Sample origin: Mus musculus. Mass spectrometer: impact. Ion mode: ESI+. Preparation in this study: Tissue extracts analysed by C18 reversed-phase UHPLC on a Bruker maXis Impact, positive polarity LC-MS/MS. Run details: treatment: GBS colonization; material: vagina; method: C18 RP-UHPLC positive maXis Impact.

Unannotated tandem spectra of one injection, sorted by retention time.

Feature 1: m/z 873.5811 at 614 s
90.977|0.01
158.960|0.02
226.946|0.08
265.955|0.03
362.914|0.03
430.901|0.02
447.287|0.01
679.448|0.01
808.466|0.04
809.471|0.02
873.583|1.00

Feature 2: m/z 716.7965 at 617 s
164.917|0.12
184.070|0.05
226.944|0.30
232.900|0.05
242.919|0.07
330.877|0.10
348.894|0.06
398.870|0.07
416.877|0.06
577.504|0.05
634.529|0.20
635.531|0.11
716.795|1.00

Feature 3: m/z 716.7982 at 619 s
90.975|0.09
158.962|0.13
164.917|0.10
184.070|0.09
226.946|0.26
232.903|0.08
243.937|0.06
574.483|0.08
577.502|0.08
634.526|0.06
716.799|1.00

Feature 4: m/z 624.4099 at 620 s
216.920|0.02
226.947|0.03
393.964|0.02
413.969|0.02
475.983|0.03
477.979|0.05
539.994|0.12
558.005|0.03
622.014|1.00
624.410|0.19

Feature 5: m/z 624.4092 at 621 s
216.918|0.02
226.946|0.03
393.962|0.03
455.972|0.02
475.983|0.02
477.978|0.04
539.992|0.11
558.002|0.04
622.014|1.00
624.411|0.23

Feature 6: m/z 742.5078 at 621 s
129.984|0.04
158.955|0.04
226.945|0.12
255.226|0.37
256.234|0.06
265.959|0.14
283.257|0.94
284.261|0.19
311.289|0.36
312.285|0.23
313.286|0.04
340.313|0.31
341.317|0.07
352.275|0.06
368.344|0.12
369.350|0.03
380.305|0.12
599.493|0.06
603.516|0.05
618.525|0.07
687.439|0.02
687.765|0.03
716.798|0.06
717.132|0.07
717.464|0.02
717.807|0.04
740.808|0.08
742.507|1.00

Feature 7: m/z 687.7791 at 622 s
184.069|0.06
216.917|0.06
226.946|0.08
684.446|0.03
685.424|0.04
687.783|1.00

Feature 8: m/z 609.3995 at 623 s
129.985|0.06
158.962|0.03
200.946|0.04
226.946|0.07
265.957|0.04
266.958|0.02
609.401|1.00

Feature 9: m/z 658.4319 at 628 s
158.959|0.04
216.918|0.07
320.855|0.07
655.479|0.07
655.593|0.03
656.480|0.05
658.433|1.00

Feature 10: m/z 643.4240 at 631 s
129.986|0.09
158.962|0.10
216.918|0.10
226.947|0.20
265.958|0.14
283.254|0.08
643.422|1.00

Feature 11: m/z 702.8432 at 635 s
90.974|0.10
158.960|0.27
226.945|1.00
227.952|0.02
228.951|0.03
265.960|0.08
294.931|0.04
362.916|0.14
430.902|0.08
699.457|0.02

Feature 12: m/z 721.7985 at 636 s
158.960|0.17
216.915|0.05
226.946|0.36
242.920|0.05
243.934|0.07
265.957|0.05
352.888|0.04
362.915|0.04
397.262|0.15
398.271|0.03
399.266|0.04
721.799|1.00

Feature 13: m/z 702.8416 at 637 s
90.975|0.09
129.984|0.04
158.959|0.26
226.945|1.00
227.946|0.05
265.957|0.06
294.932|0.11
362.916|0.16
410.251|0.02
430.904|0.05

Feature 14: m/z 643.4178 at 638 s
90.974|0.02
129.984|0.02
158.962|0.03
216.915|0.02
226.949|0.03
255.226|0.02
265.956|0.02
283.253|0.02
643.418|1.00

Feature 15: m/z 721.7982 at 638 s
90.974|0.06
107.962|0.07
158.958|0.07
216.917|0.06
226.947|0.39
242.916|0.06
243.933|0.14
362.918|0.08
379.901|0.06
397.263|0.14
398.264|0.06
399.268|0.05
721.800|1.00

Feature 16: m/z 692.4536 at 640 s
90.974|0.04
129.985|0.04
158.960|0.08
184.072|0.05
216.918|0.09
218.912|0.04
226.946|0.34
265.956|0.08
311.289|0.16
352.895|0.05
362.922|0.04
692.455|1.00

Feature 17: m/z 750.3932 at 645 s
158.962|0.03
226.944|0.05
709.243|0.02
709.364|1.00
710.367|0.45
711.279|0.02
711.365|0.49
712.364|0.20
713.371|0.03

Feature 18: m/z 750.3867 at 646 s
226.947|0.05
709.261|0.03
709.365|1.00
710.369|0.46
711.365|0.52
712.367|0.18
713.371|0.03

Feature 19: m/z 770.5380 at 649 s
158.959|0.08
184.070|0.03
226.947|0.67
227.951|0.02
265.959|0.07
283.257|0.88
284.261|0.30
285.264|0.02
294.931|0.07
311.288|0.86
312.291|0.17
313.293|0.03
340.314|0.39
341.315|0.10
362.919|0.18
368.346|0.36
369.345|0.08
380.304|0.06
408.331|0.06
409.345|0.02
430.902|0.10
488.285|0.03
498.897|0.03
646.556|0.10
647.561|0.07
770.538|1.00

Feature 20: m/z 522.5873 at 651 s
90.975|0.04
158.963|0.04
184.885|0.06
252.264|0.06
252.872|0.03
264.262|0.29
265.268|0.08
270.317|0.05
282.274|0.04
520.567|0.05
522.586|1.00

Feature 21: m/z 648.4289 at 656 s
90.974|0.01
129.986|0.02
158.962|0.04
197.973|0.01
216.921|0.01
226.948|0.08
242.920|0.01
243.940|0.01
362.921|0.01
447.271|0.01
629.080|0.01
646.444|0.01
648.430|1.00

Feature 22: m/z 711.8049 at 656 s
129.985|0.06
158.958|0.07
197.968|0.05
200.949|0.06
216.917|0.09
226.947|0.16
243.936|0.04
265.956|0.06
709.362|0.05
711.802|1.00

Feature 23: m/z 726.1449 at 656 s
129.985|0.06
158.961|0.13
216.920|0.20
226.949|0.36
265.960|0.13
723.487|0.07
726.143|1.00

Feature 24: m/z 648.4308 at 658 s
107.963|0.02
129.984|0.02
158.960|0.04
226.948|0.06
242.920|0.03
243.937|0.02
265.956|0.02
330.882|0.01
447.275|0.01
648.431|1.00

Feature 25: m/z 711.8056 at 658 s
90.975|0.06
129.986|0.04
158.964|0.10
197.969|0.04
216.918|0.04
226.945|0.11
243.939|0.04
265.959|0.12
709.367|0.03
711.802|1.00

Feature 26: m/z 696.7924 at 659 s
90.975|0.06
158.963|0.08
216.918|0.07
218.918|0.06
226.947|0.38
311.290|0.63
312.295|0.28
648.099|0.12
648.766|0.08
696.793|1.00

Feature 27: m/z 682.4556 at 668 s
90.975|0.07
158.963|0.05
226.949|0.14
297.273|0.04
311.286|0.06
682.454|1.00

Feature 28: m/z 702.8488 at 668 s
90.975|0.07
129.985|0.03
158.961|0.25
184.068|0.03
226.947|1.00
227.951|0.03
265.957|0.04
294.936|0.05
362.918|0.13
430.903|0.05
682.128|0.04
682.440|0.03
682.792|0.05

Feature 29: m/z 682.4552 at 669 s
158.964|0.13
226.945|0.11
682.454|1.00

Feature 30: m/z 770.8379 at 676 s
90.977|0.05
158.962|0.18
226.948|1.00
265.957|0.08
294.934|0.07
362.920|0.22
430.910|0.12
498.896|0.03
626.506|0.03
690.591|0.07
727.454|0.04
728.454|0.03
745.500|0.03
745.832|0.03

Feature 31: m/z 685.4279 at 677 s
90.976|0.04
129.987|0.02
158.961|0.08
226.949|0.11
243.938|0.03
265.962|0.03
304.968|0.02
667.445|0.07
667.777|0.04
681.952|0.02
682.121|0.18
682.453|0.29
682.618|0.02
682.791|0.24
683.122|0.10
683.461|0.05
683.787|0.02
685.425|1.00

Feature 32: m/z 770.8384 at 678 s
90.974|0.04
158.962|0.16
164.006|0.04
226.949|1.00
227.953|0.07
265.956|0.06
294.934|0.07
362.922|0.21
430.908|0.11
498.891|0.03
626.512|0.04
627.519|0.02
690.594|0.04
727.461|0.04
745.476|0.02
745.829|0.02

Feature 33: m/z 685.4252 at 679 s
158.961|0.01
226.946|0.01
667.441|0.01
667.784|0.01
682.123|0.01
682.455|0.03
682.793|0.02
683.124|0.01
685.426|1.00

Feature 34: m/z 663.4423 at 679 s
90.977|0.06
129.987|0.06
158.964|0.15
226.947|0.38
252.875|0.04
283.259|0.04
383.133|0.05
439.195|0.23
440.200|0.09
447.289|0.05
495.258|1.00
496.261|0.38
497.268|0.04
551.198|0.04
551.319|0.83
552.321|0.24
553.325|0.06
607.327|0.04
607.385|0.47
608.385|0.17
660.679|0.04
663.444|0.26

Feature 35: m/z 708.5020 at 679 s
129.985|0.06
158.964|0.08
197.972|0.05
200.945|0.05
216.922|0.09
226.948|0.26
265.960|0.26
439.198|0.06
495.258|0.48
496.264|0.18
551.236|0.05
551.318|1.00
552.321|0.29
553.326|0.05
607.384|0.72
608.386|0.42
609.391|0.08
663.444|0.52
664.442|0.42
665.443|0.06
667.436|0.06
667.790|0.05
682.461|0.07

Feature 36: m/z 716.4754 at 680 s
90.974|0.05
158.962|0.14
226.948|0.41
242.921|0.07
243.936|0.10
265.959|0.07
667.461|0.06
716.478|1.00

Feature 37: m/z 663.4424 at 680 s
90.974|0.06
158.960|0.14
216.925|0.06
226.949|0.49
265.955|0.11
383.126|0.07
439.197|0.27
440.197|0.10
495.261|1.00
496.266|0.24
497.261|0.07
551.318|0.60
552.326|0.31
563.373|0.08
607.385|0.41
608.388|0.28
609.391|0.06
660.176|0.06
663.448|0.19

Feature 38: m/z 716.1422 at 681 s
158.962|0.15
226.948|0.30
242.924|0.06
243.932|0.06
265.954|0.12
362.923|0.06
667.445|0.11
668.106|0.08
713.491|0.06
716.144|1.00

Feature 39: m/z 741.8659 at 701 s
90.977|0.09
129.988|0.15
158.961|0.20
197.975|0.17
200.952|0.04
226.950|0.66
265.961|1.00
266.961|0.05
313.277|0.05
333.947|0.05
362.923|0.07
401.934|0.19
430.910|0.05
599.502|0.08
600.509|0.05
686.797|0.04
687.136|0.07
721.498|0.05

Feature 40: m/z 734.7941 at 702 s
90.976|0.12
129.986|0.06
158.962|0.24
184.072|0.10
226.950|1.00
265.964|0.10
294.933|0.06
362.921|0.15
430.912|0.09
686.815|0.05
687.477|0.04

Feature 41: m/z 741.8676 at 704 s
90.976|0.10
129.987|0.25
158.962|0.33
197.972|0.07
226.950|0.88
265.959|1.00
266.966|0.05
294.943|0.06
333.953|0.05
362.920|0.08
401.937|0.09
430.905|0.08
469.925|0.06
599.498|0.19
686.790|0.05

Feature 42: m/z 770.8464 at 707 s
90.977|0.03
158.963|0.13
226.950|1.00
227.953|0.02
265.961|0.07
294.937|0.07
362.926|0.21
363.930|0.02
430.912|0.12

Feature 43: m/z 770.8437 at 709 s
90.976|0.03
158.963|0.17
226.950|1.00
227.953|0.06
228.950|0.02
265.962|0.06
294.937|0.08
362.924|0.23
430.911|0.14
498.899|0.03

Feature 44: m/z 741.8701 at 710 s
90.975|0.12
129.986|0.24
158.962|0.21
197.974|0.09
198.960|0.04
226.950|0.90
265.961|1.00
266.961|0.04
294.939|0.07
304.971|0.05
333.951|0.04
362.918|0.09
401.939|0.11
430.911|0.06
469.919|0.12
599.490|0.09
713.456|0.04
720.820|0.07
720.866|0.05
721.164|0.17
721.818|0.04
722.175|0.04

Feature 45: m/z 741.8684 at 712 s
90.977|0.05
129.986|0.20
158.963|0.27
197.974|0.07
200.955|0.05
226.951|1.00
227.955|0.04
265.960|0.88
267.967|0.04
294.939|0.06
313.273|0.08
333.955|0.06
362.926|0.11
401.935|0.11
430.914|0.04
469.931|0.05
599.505|0.08
600.499|0.05
720.827|0.04
721.131|0.04
721.168|0.05
721.475|0.07

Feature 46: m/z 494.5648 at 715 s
90.977|0.28
158.963|0.33
226.950|0.28
494.565|1.00

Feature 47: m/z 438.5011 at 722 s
129.987|0.11
436.491|0.05
438.502|1.00
